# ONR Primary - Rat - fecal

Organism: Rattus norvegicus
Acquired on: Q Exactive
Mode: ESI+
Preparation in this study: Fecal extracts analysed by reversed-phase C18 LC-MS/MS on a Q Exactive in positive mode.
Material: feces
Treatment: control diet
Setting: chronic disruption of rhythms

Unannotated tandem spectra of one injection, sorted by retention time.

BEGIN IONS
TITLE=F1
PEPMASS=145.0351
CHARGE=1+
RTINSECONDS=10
56.9654 2
62.9295 12
84.9599 56
85.9631 2
97.0078 4
102.9700 11
103.9557 9
104.0090 4
121.9662 77
122.0192 100
126.9556 4
END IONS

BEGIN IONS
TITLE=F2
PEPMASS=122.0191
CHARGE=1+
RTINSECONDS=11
56.9652 2
58.0304 2
62.9294 21
78.9974 4
79.0182 4
83.8653 2
84.9599 61
87.9769 2
88.0230 2
97.0076 19
102.9703 4
103.9560 2
111.0862 2
122.0193 100
END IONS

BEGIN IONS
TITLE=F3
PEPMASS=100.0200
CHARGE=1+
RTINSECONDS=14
56.0499 2
56.9652 9
58.9538 6
58.9612 2
58.9982 58
59.9990 5
72.0446 3
77.0085 42
78.0093 3
82.0139 100
83.0144 6
84.0808 3
95.0189 7
END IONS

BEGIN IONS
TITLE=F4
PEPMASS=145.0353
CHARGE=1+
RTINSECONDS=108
62.9294 11
72.0811 7
78.9972 2
84.9598 55
85.9632 2
86.0968 1
97.0079 5
102.9706 9
103.9557 8
120.9812 2
121.9662 54
122.0193 100
126.9558 3
145.0356 2
END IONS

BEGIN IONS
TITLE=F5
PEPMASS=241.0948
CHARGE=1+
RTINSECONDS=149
79.0387 7
96.9996 9
148.8418 7
177.0228 34
195.0326 11
241.0967 100
END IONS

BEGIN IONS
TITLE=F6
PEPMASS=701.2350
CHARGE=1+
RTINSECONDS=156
50.0811 3
101.9553 3
177.0500 37
202.1151 3
248.1618 4
249.0709 100
250.0750 5
303.1815 3
475.1556 34
477.6554 4
END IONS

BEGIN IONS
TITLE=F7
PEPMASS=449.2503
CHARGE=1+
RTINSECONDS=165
70.0655 8
84.0812 9
86.0966 11
146.1654 15
190.9218 7
358.3191 7
431.2399 10
449.2523 100
END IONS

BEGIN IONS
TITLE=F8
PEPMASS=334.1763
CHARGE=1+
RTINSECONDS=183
59.9660 5
73.9044 6
81.0700 12
95.0855 6
124.0486 7
209.1283 6
214.1326 9
224.8802 6
274.1563 57
315.1949 7
316.1649 52
334.1739 100
END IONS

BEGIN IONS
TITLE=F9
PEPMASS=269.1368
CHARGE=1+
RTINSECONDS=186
62.9165 4
73.0476 5
81.0706 8
93.0702 6
234.0601 6
246.0064 7
252.1627 6
269.1364 100
END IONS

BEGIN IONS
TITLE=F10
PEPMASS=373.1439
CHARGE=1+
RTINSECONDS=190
108.0811 20
126.0915 5
150.0911 18
168.1021 100
169.1063 3
171.0810 5
227.1440 15
273.1497 5
275.1752 6
293.1860 30
349.6922 3
END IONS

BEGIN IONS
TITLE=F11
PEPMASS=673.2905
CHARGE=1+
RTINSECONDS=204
55.0548 2
83.0858 2
126.0915 2
164.0714 2
180.1019 3
271.1447 4
285.1599 6
325.1548 2
343.1658 36
344.1734 100
345.1769 10
469.2567 4
548.2093 3
673.2900 7
END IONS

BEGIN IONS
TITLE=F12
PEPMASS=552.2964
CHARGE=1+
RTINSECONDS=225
54.0306 2
110.0081 2
116.0450 2
166.0866 2
180.1020 12
214.8841 2
324.3741 2
345.1803 3
388.7534 2
552.2970 100
END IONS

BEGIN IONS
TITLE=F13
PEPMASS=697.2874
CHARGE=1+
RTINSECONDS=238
91.9124 3
134.0964 20
140.0686 3
166.0866 14
180.1019 16
228.0308 36
232.8996 3
305.1864 5
361.1196 4
393.1100 16
393.9641 3
405.1101 100
406.1139 14
END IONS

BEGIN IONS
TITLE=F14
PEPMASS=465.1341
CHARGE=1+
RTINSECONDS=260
75.0266 21
95.0854 4
135.0028 26
159.1180 4
177.0502 13
207.0247 18
241.7650 3
249.0708 67
321.0919 91
322.0966 6
393.1132 100
394.1167 3
428.2968 4
465.1350 39
END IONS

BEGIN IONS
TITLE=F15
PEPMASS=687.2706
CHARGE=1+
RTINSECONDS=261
62.0244 2
109.1375 2
124.9857 3
168.1020 6
180.1019 72
181.1060 4
273.1228 3
293.1873 4
315.1335 100
316.1371 10
376.9257 3
499.9781 3
584.2270 3
617.3322 3
END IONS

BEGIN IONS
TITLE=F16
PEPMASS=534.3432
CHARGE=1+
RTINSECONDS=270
326.2115 5
344.2227 23
345.2261 3
362.2329 100
363.2364 11
411.2220 4
429.2283 6
447.2414 18
448.2452 1
465.2533 23
466.2544 5
488.2684 1
511.2584 4
534.3458 7
END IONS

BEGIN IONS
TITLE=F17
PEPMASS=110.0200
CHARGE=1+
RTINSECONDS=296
67.0546 12
72.9375 4
77.9989 13
81.0701 4
87.0042 100
88.0044 3
90.9478 1
96.0095 9
97.0097 1
END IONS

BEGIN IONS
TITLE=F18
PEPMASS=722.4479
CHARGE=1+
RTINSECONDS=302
52.9266 2
57.9163 2
71.0895 2
168.1023 12
180.1021 100
217.0993 3
287.1751 4
305.1858 28
329.9457 3
430.2703 27
END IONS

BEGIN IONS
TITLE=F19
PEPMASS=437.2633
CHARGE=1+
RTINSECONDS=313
62.9822 2
95.0856 2
107.0849 2
107.9671 2
109.1016 1
121.1019 2
149.8598 2
214.7905 2
383.6927 2
413.2392 2
420.3195 2
437.2635 100
END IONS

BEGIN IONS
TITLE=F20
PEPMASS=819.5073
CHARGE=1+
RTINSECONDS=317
54.5043 2
54.8862 3
67.4502 2
129.7764 3
131.5524 2
131.7152 2
146.3069 3
283.5425 3
429.2320 36
447.2423 100
448.2467 12
END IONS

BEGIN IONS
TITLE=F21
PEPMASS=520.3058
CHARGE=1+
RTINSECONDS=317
105.0819 2
109.1015 2
327.1305 2
520.3064 100
END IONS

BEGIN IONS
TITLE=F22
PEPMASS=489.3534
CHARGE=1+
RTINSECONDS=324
69.0704 11
81.0704 8
87.9997 6
119.0854 7
164.0441 7
323.2051 9
458.3564 7
489.3539 100
END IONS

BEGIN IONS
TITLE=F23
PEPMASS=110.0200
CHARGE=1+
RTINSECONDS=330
67.0546 8
72.9375 3
77.9990 11
81.0701 4
86.0064 1
87.0042 100
88.0044 6
90.9481 3
96.0095 11
97.0097 3
END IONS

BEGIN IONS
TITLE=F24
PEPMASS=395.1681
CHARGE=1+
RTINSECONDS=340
85.0288 9
95.0860 6
107.0859 5
133.1017 4
147.1171 5
187.1480 6
271.9835 4
364.3837 4
395.1685 100
END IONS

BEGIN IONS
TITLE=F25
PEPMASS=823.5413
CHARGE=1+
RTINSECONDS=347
75.0575 5
103.9660 5
217.0726 5
268.1243 6
395.2249 8
413.2358 54
431.2474 81
447.2413 24
448.2448 19
449.2565 100
450.2568 6
467.2703 11
END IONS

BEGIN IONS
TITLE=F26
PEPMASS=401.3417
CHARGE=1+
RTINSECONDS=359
81.0703 31
95.0857 32
107.0857 31
109.1015 24
119.0858 13
135.1169 12
145.1016 42
149.0970 13
159.1173 32
161.1327 15
173.1328 27
383.3312 100
384.3360 25
401.3446 50
END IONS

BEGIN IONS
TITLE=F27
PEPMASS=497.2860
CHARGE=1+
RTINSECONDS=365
86.0969 10
90.9769 55
167.8459 5
172.0011 6
184.0738 100
313.9393 7
329.2468 10
361.1688 7
370.4575 6
455.3159 8
456.3187 10
END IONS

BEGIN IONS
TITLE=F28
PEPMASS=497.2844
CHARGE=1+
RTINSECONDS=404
90.9767 100
104.1075 1
345.2415 4
415.2523 1
429.2979 76
430.3033 10
433.2657 11
451.2758 5
497.2890 3
END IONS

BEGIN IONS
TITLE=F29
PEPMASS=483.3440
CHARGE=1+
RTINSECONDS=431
54.9297 6
62.0789 6
90.9764 10
153.0136 7
168.0940 7
483.3390 100
END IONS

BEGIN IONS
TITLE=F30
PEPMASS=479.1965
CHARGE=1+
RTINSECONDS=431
68.0059 2
75.0516 1
83.1164 2
95.0855 2
224.8709 2
343.2223 100
344.2280 9
437.3029 22
438.3072 13
END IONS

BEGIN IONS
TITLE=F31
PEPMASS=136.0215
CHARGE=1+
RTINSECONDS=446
61.8916 3
72.0278 3
91.9123 4
95.0857 4
107.0495 6
107.0860 3
111.9689 3
136.0218 100
END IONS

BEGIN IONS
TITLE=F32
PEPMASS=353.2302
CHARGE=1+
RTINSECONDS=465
64.0826 4
76.9648 4
80.9480 40
90.9769 28
95.0850 4
112.9824 3
158.9653 5
184.0441 4
229.2513 4
353.2303 100
END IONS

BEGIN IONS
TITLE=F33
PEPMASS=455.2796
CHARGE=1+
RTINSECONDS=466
68.9308 5
121.1010 6
141.0735 27
197.0810 100
237.1112 7
END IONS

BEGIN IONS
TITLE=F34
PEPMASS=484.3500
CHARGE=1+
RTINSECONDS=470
194.9323 3
321.2764 61
322.2796 5
349.2122 54
484.3514 100
END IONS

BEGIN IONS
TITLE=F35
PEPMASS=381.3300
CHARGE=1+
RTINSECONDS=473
60.0177 4
129.0476 13
145.0430 26
312.3580 6
334.2966 6
363.3180 7
381.3301 100
END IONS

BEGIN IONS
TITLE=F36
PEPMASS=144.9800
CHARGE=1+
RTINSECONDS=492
62.9295 19
100.1118 1
103.9556 12
121.9662 100
144.9823 6
END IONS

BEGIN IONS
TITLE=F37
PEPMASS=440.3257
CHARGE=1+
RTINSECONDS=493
56.9598 1
72.0281 1
90.9765 2
91.9113 2
158.0342 18
263.9307 2
291.2801 2
305.2814 3
367.3764 2
440.3261 100
END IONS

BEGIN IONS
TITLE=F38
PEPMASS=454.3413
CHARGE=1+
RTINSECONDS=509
91.9138 2
99.0930 1
172.0497 21
182.8956 1
213.0885 1
305.2810 7
382.4075 1
454.3420 100
END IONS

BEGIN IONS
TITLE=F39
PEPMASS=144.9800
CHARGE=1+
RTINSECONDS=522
62.9295 20
100.1121 1
103.9556 13
121.9662 100
144.9822 6
END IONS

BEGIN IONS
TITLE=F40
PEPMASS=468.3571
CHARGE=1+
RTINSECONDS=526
80.9482 1
91.9105 1
184.8889 1
186.0652 14
242.8160 1
263.0949 1
305.2813 10
322.6815 1
336.7173 1
449.4690 1
455.1719 1
464.7817 1
468.3576 100
END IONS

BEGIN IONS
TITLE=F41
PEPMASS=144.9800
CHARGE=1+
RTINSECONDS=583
62.9296 18
103.9556 12
120.9650 1
121.9663 100
122.9699 1
144.9824 5
END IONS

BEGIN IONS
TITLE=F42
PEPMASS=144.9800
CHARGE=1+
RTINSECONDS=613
62.9295 18
103.9556 12
121.9662 100
122.9701 1
144.9823 6
END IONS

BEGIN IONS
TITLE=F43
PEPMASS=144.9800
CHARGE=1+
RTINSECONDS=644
62.9295 18
103.9556 13
121.9662 100
122.9697 1
144.9823 6
END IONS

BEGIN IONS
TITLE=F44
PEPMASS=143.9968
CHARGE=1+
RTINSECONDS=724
56.9653 5
62.9295 13
70.0129 8
79.0182 35
84.9599 100
88.0233 16
97.0078 6
102.9704 16
103.9557 9
120.0237 13
120.9650 4
120.9808 4
121.9663 82
122.0194 54
END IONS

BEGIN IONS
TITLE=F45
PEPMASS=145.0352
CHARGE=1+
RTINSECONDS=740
62.9296 10
78.9974 2
84.9600 26
97.0079 7
102.9704 3
103.9557 7
104.0085 3
120.9810 1
121.9663 60
122.0194 100
126.9558 5
END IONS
